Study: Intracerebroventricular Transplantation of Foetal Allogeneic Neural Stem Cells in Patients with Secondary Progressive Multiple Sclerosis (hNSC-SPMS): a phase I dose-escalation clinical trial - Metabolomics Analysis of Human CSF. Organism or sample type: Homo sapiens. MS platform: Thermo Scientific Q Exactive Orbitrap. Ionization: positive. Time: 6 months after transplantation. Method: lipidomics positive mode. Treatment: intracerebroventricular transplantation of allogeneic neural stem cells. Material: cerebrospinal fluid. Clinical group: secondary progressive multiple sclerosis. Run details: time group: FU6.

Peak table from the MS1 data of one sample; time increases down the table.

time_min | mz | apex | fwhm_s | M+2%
0.64 | 411.272 | 1.9e4 | 7 | -
0.66 | 327.008 | 8.9e4 | 6 | -
0.66 | 348.990 | 6.4e4 | 6 | -
0.66 | 350.987 | 5.7e4 | 6 | -
0.66 | 345.059 | 5.2e4 | 5 | -
0.66 | 367.029 | 4.9e4 | 5 | -
0.66 | 301.012 | 4.3e4 | 6 | -
0.66 | 251.000 | 3.8e4 | 5 | -
0.66 | 369.262 | 3.4e4 | 14 | -
0.66 | 595.010 | 2.0e4 | 5 | -
0.68 | 309.206 | 1.7e5 | 6 | -
0.68 | 345.047 | 1.3e5 | 8 | -
0.68 | 279.030 | 1.0e5 | 6 | -
0.68 | 339.042 | 1.0e5 | 5 | -
0.68 | 241.036 | 6.5e4 | 69 | -
0.68 | 286.037 | 6.0e4 | 6 | -
0.68 | 407.101 | 5.0e4 | 5 | -
0.68 | 385.119 | 5.0e4 | 8 | -
0.68 | 361.024 | 4.9e4 | 10 | -
0.68 | 326.064 | 4.5e4 | 6 | -
0.68 | 287.035 | 4.5e4 | 6 | -
0.68 | 331.188 | 4.4e4 | 8 | -
0.68 | 362.957 | 3.9e4 | 35 | -
0.70 | 302.974 | 5.1e4 | 44 | -
0.70 | 367.245 | 3.0e4 | 34 | -
0.70 | 211.144 | 2.7e4 | 39 | -
0.73 | 222.005 | 8.3e4 | 49 | -
0.73 | 371.316 | 3.1e4 | 38 | -
0.73 | 670.243 | 2.6e4 | 38 | -
0.75 | 271.048 | 2.3e5 | 8 | -
0.75 | 249.057 | 1.7e5 | 8 | -
0.75 | 229.019 | 1.6e5 | 8 | -
0.75 | 251.037 | 1.5e5 | 6 | -
0.75 | 230.001 | 1.4e5 | 8 | -
0.75 | 137.719 | 1.2e5 | 6 | -
0.75 | 209.011 | 1.1e5 | 8 | -
0.75 | 252.035 | 1.1e5 | 8 | -
0.75 | 230.981 | 1.0e5 | 6 | -
0.75 | 375.030 | 9.8e4 | 5 | -
0.75 | 230.998 | 9.6e4 | 8 | -
